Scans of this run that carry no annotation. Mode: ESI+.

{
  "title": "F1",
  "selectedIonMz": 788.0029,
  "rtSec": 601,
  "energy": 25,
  "x": [184.0729,185.0763,86.0968],
  "h": [100.00,12.72,4.10]
}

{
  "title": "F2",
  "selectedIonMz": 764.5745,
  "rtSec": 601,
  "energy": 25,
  "x": [102.1279,623.5020,184.0730,95.0858],
  "h": [100.00,50.83,7.51,3.20]
}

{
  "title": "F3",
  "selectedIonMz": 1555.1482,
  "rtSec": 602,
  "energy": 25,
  "x": [184.0730,787.6025,786.5994,185.0764,86.0969],
  "h": [100.00,13.44,13.05,6.30,3.11]
}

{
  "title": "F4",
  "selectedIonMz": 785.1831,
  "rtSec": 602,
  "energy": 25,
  "x": [184.0730,185.0764,86.0967],
  "h": [100.00,13.22,4.47]
}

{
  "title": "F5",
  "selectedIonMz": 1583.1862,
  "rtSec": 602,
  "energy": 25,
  "x": [184.0730,786.5998,787.6024,185.0764,86.0968,808.5795],
  "h": [100.00,12.04,10.25,7.56,4.77,3.38]
}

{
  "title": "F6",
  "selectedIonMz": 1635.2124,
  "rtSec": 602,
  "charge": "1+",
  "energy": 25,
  "x": [184.0730,849.6180,786.5993,848.6154,787.6025,185.0763,1635.2122,86.0968],
  "h": [100.00,6.85,6.84,6.55,6.14,5.77,4.34,4.25]
}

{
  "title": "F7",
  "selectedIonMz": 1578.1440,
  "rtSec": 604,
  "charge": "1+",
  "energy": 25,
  "x": [184.0729,786.5991,810.5981,86.0968],
  "h": [100.00,19.49,4.64,3.21]
}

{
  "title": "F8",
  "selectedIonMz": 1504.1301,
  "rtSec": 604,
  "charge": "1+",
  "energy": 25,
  "x": [184.0728,786.5985],
  "h": [100.00,27.15]
}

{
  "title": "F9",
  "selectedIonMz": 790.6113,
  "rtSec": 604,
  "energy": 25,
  "x": [184.0730,186.0774,185.0765,649.5165,605.5491,187.0807,164.0080,86.0969,747.4934],
  "h": [100.00,44.21,43.68,17.76,11.32,9.72,5.15,5.15,3.60]
}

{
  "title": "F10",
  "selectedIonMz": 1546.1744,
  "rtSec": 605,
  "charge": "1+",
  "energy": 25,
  "x": [184.0729,760.5834,786.5993,1546.1761,86.0968],
  "h": [100.00,11.68,11.43,5.56,3.79]
}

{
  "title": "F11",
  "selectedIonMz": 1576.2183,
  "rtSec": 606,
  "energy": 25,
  "x": [184.0730,185.0764,186.0773,808.5815,788.6061,789.6089,787.6022,1576.2058,86.0968,625.5163,749.5089],
  "h": [100.00,18.71,9.65,9.45,9.33,6.91,6.51,6.26,5.08,4.67,4.11]
}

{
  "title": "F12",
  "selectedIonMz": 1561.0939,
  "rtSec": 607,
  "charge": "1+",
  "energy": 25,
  "x": [651.5333,652.5368,627.5338,628.5372,184.0730,341.3041,342.3075,95.0858,792.5444,91.0546,81.0703,119.0855,203.1790,793.5511,791.5351,93.0702,650.5215,109.1014],
  "h": [100.00,90.14,61.96,54.44,41.92,29.05,9.51,6.78,5.78,5.16,5.07,4.17,3.72,3.58,3.58,3.49,3.28,3.22]
}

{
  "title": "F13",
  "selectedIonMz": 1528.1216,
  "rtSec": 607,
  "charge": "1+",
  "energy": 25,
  "x": [184.0729,760.5833],
  "h": [100.00,23.46]
}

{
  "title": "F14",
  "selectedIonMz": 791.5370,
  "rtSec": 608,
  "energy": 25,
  "x": [184.0730,650.5191,164.0079,791.5291,748.4963,120.9660,185.0764,186.0773,628.5372,606.5529,649.5162,86.0968,187.0806,342.3079,341.3042,668.5305],
  "h": [100.00,99.17,41.41,30.66,29.59,22.69,21.64,16.67,13.66,12.79,5.92,4.89,4.84,4.61,4.46,3.60]
}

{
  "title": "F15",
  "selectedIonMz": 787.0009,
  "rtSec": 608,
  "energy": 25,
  "x": [184.0730,86.0968],
  "h": [100.00,4.26]
}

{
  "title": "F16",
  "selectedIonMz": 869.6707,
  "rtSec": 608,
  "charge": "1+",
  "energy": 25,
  "x": [102.1279,627.5338,341.3041],
  "h": [100.00,69.34,22.05]
}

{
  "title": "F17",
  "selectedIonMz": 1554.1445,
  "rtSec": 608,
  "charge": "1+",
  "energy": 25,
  "x": [184.0729,786.5989],
  "h": [100.00,26.25]
}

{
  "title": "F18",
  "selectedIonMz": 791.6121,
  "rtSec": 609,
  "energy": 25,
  "x": [184.0730,650.5195,164.0080,185.0765,748.4960,120.9661,628.5379,186.0773,606.5535,86.0968],
  "h": [100.00,48.63,21.14,15.54,14.58,11.29,7.31,5.98,4.71,4.37]
}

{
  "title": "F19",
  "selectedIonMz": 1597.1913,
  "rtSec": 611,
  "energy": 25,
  "x": [184.0730,811.6019,786.5997,787.6036,185.0764,810.5989,1597.1938,86.0968],
  "h": [100.00,6.27,6.00,5.83,5.82,5.47,4.47,3.97]
}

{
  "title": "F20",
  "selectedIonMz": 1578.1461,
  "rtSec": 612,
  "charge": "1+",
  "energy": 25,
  "x": [184.0728,810.5986,86.0967],
  "h": [100.00,21.70,3.23]
}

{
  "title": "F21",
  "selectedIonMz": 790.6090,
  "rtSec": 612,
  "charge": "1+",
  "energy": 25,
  "x": [184.0728,649.5154,164.0078,747.4926,86.0968,120.9660,186.0772],
  "h": [100.00,19.07,8.16,5.59,4.12,3.88,3.05]
}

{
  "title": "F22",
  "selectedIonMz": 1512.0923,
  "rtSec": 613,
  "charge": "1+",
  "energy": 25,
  "x": [603.5331,604.5363,627.5328,628.5362,184.0728,341.3037,342.3071,95.0857,81.0702,203.1788,109.1011,745.6268,265.2518],
  "h": [100.00,87.26,82.47,77.44,49.78,32.13,10.69,6.25,4.94,4.14,3.96,3.66,3.18]
}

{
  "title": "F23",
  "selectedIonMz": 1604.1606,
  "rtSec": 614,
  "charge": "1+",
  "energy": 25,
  "x": [184.0727,837.6172,836.6139,185.0760,86.0967],
  "h": [100.00,13.24,11.59,6.07,3.50]
}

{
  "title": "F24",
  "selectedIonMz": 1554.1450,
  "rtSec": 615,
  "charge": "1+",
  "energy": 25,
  "x": [184.0728,787.6022,786.5989,185.0761],
  "h": [100.00,11.91,11.63,6.18]
}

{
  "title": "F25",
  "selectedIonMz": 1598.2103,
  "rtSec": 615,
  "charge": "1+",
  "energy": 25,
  "x": [184.0727,786.5989,812.6135,1598.2053,86.0968],
  "h": [100.00,9.63,9.45,4.61,3.98]
}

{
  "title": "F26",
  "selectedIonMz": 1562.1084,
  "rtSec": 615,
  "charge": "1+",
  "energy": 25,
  "x": [653.5479,184.0729,627.5333,341.3038,652.5370,628.5371,651.5336,794.5996,185.0764,629.5405,95.0857,81.0703,203.1791],
  "h": [100.00,79.44,68.36,21.51,16.26,10.51,10.35,8.72,5.08,4.60,4.08,3.35,3.03]
}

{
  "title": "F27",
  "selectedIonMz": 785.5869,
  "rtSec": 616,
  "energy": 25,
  "x": [184.0729,185.0763,86.0968],
  "h": [100.00,8.30,3.95]
}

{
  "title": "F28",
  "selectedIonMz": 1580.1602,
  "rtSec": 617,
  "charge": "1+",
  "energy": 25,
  "x": [184.0727,813.6172,812.6141,185.0760,86.0967],
  "h": [100.00,13.34,12.63,6.25,3.23]
}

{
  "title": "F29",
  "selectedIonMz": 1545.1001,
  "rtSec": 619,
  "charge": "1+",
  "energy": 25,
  "x": [184.0729,627.5337,385.2726,628.5370,386.2759,341.3040,392.2912,185.0763,342.3074,393.2944,95.0858,635.5382,81.0703,91.0545,119.0855,86.0968,801.6175,93.0701],
  "h": [100.00,60.60,54.83,50.63,22.89,22.61,22.41,7.70,7.53,7.14,4.55,4.28,4.22,3.69,3.63,3.54,3.42,3.38]
}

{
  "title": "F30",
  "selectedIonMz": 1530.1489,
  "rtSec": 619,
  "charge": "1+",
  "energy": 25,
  "x": [184.0729,786.5992,86.0968],
  "h": [100.00,22.06,3.05]
}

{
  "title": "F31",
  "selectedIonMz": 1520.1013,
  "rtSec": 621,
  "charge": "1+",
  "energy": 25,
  "x": [603.5335,385.2727,392.2913,184.0730,627.5341,635.5388,389.3040,81.0703,95.0858,307.2988,776.5616,341.3038],
  "h": [100.00,60.69,22.94,18.46,10.55,6.18,5.87,4.24,4.13,3.60,3.52,3.39]
}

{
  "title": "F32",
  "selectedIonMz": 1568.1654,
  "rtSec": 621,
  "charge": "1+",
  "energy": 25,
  "x": [184.0730,825.6187,824.6155,185.0764,86.0969],
  "h": [100.00,12.10,10.47,6.00,3.13]
}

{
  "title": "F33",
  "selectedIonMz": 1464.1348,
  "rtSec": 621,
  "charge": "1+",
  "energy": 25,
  "x": [184.0730,720.5892],
  "h": [100.00,29.10]
}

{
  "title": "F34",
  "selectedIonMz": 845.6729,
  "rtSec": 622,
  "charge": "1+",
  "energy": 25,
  "x": [102.1280,603.5341,184.0731],
  "h": [100.00,90.23,12.27]
}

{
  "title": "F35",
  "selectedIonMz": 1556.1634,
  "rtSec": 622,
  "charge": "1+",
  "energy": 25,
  "x": [184.0729,812.6144,603.5341,86.0968],
  "h": [100.00,18.93,3.31,3.14]
}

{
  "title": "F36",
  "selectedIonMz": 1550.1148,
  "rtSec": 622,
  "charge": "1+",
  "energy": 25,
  "x": [665.5491,603.5338,184.0730,806.5684,627.5335,95.0859,774.6008],
  "h": [100.00,70.85,41.36,6.09,5.03,3.16,3.04]
}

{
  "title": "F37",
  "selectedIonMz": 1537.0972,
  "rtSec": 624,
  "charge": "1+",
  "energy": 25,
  "x": [627.5341,628.5375,341.3043,651.5336,652.5377,603.5342,184.0731,604.5377,342.3075,95.0858,203.1791,81.0704,768.5579,109.1012,119.0856,769.5671,91.0545],
  "h": [100.00,88.04,38.13,30.64,30.64,25.95,23.47,20.68,12.44,5.62,4.79,3.90,3.78,3.57,3.37,3.19,3.06]
}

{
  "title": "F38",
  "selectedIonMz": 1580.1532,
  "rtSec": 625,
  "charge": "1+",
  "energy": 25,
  "x": [184.0730,812.6151,86.0969],
  "h": [100.00,13.78,3.62]
}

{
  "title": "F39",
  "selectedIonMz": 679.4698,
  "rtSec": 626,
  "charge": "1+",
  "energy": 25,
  "x": [341.3053,95.0857,97.1011,228.7708,81.0701,228.2430,91.0545,465.7938,184.0740],
  "h": [100.00,86.08,63.37,63.37,58.56,51.73,44.29,41.76,40.86]
}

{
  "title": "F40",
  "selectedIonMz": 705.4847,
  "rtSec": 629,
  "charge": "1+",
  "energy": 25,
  "x": [184.0730,705.4783,185.0768,186.0779,86.0968],
  "h": [100.00,17.16,12.90,4.90,3.71]
}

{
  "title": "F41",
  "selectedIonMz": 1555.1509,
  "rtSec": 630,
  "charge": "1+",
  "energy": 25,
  "x": [184.0730,812.6198,603.5337,637.5543,185.0763,86.0968],
  "h": [100.00,6.84,6.31,5.50,4.24,3.56]
}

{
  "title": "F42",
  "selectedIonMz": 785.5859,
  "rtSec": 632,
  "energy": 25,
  "x": [184.0730,185.0764,785.5848,86.0968,644.5596],
  "h": [100.00,15.11,6.48,4.30,3.82]
}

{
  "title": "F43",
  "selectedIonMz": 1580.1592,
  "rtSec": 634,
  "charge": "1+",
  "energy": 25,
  "x": [184.0730,786.6006,810.5995,86.0968],
  "h": [100.00,12.98,5.20,3.10]
}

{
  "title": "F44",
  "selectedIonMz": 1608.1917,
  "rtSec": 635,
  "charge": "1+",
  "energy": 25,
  "x": [184.0730,838.6324,86.0968],
  "h": [100.00,17.92,3.53]
}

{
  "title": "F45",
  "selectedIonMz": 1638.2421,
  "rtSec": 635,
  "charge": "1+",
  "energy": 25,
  "x": [184.0730,800.6154,838.6306,86.0968,1638.2413],
  "h": [100.00,11.49,11.42,4.39,4.13]
}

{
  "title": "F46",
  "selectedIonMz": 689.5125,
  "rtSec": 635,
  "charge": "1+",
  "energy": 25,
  "x": [689.5106,351.2290,339.2880,184.0729,301.2289,361.0266,362.0264,407.2513,363.0250,433.0836,357.0675,360.0310,434.0862,385.2747,432.0880,167.0547,431.0857,91.0578],
  "h": [100.00,5.61,4.20,3.60,2.73,2.64,2.01,1.98,1.53,1.25,1.25,1.15,1.12,1.09,1.04,0.98,0.97,0.96]
}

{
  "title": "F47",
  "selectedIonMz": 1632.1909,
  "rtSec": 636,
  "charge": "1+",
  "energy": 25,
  "x": [184.0730,838.6315,86.0968,862.6243,861.6174],
  "h": [100.00,22.77,4.05,3.68,3.27]
}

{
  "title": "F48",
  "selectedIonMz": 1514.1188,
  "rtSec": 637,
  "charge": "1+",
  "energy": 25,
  "x": [184.0730,629.5493,603.5339,762.6003,604.5361,628.5400,185.0766,627.5317,761.5880,95.0859,812.6191],
  "h": [100.00,73.24,69.63,6.99,6.61,5.90,4.61,3.87,3.83,3.63,3.37]
}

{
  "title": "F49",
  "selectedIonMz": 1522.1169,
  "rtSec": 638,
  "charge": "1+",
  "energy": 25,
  "x": [629.5488,361.2727,392.2915,628.5375,627.5342,184.0730,611.5398,341.3040,95.0859,81.0703,203.1790],
  "h": [100.00,31.05,16.06,9.60,6.20,5.10,4.31,4.28,3.61,3.29,3.29]
}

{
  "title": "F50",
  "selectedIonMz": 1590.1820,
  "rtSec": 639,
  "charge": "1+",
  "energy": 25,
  "x": [184.0730,838.6312,86.0968],
  "h": [100.00,22.72,3.42]
}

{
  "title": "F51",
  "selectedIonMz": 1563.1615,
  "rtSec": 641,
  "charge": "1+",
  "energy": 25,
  "x": [184.0730,812.6151,641.5497,811.6033,185.0764,361.2725,810.5991],
  "h": [100.00,14.90,10.61,5.33,4.33,4.22,3.03]
}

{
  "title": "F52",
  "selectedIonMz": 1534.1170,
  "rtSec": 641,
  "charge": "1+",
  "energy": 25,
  "x": [641.5495,361.2728,355.3200,184.0731,392.2917,782.5675,203.1792,611.5394,95.0859,81.0704,119.0856,269.2257,91.0546],
  "h": [100.00,36.08,26.22,26.03,18.60,7.31,6.73,4.85,4.42,3.41,3.34,3.22,3.11]
}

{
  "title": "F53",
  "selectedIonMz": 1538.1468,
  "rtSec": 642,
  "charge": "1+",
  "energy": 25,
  "x": [184.0730,786.6002,629.5489,627.5342],
  "h": [100.00,23.50,7.83,6.60]
}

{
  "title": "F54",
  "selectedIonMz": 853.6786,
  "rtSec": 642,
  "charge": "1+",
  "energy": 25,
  "x": [102.1280,361.2727,184.0730,392.2914],
  "h": [100.00,31.18,16.77,13.02]
}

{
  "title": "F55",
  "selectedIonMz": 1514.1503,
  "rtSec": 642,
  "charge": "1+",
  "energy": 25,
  "x": [184.0730,762.5997,763.6029,185.0764],
  "h": [100.00,13.39,12.49,6.49]
}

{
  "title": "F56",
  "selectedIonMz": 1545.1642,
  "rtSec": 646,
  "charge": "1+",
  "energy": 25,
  "x": [184.0730,762.5997,763.6026,185.0764,86.0968],
  "h": [100.00,8.04,7.48,5.70,4.17]
}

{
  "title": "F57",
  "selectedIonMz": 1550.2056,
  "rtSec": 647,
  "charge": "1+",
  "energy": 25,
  "x": [184.0728,762.5993,788.6147,1550.2087,86.0968],
  "h": [100.00,11.69,11.12,5.98,3.81]
}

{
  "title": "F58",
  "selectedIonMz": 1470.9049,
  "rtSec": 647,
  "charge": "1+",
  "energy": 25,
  "x": [204.0863,186.0757,264.2679,619.6211,618.6174,126.0548,205.0896,290.0863,144.0653,265.2713,138.0547,366.1386,781.6732,168.0652,601.6108,308.0967,282.2784,187.0792],
  "h": [100.00,36.94,36.82,18.52,14.39,14.04,12.47,12.23,11.71,11.64,10.67,10.20,6.14,5.89,4.66,4.51,4.47,4.26]
}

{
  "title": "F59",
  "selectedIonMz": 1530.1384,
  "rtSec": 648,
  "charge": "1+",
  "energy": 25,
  "x": [184.0730,762.5998,86.0968],
  "h": [100.00,19.49,3.27]
}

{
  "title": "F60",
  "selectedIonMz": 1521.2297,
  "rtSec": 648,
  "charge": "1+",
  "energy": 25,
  "x": [184.0730,762.5999,759.6442,1521.2141,86.0969],
  "h": [100.00,8.00,3.70,3.41,3.27]
}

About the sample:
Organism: Mus musculus
MS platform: Thermo Q Exactive Plus Orbitrap
Study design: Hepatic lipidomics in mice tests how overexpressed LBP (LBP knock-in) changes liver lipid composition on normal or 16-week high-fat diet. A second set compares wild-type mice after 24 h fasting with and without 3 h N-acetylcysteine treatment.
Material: liver
Method: positive mode, reversed phase C18
Treatment: 24 h fasting then N-acetylcysteine
Genotype: wild type
Time: 3 h NAC
Dataset: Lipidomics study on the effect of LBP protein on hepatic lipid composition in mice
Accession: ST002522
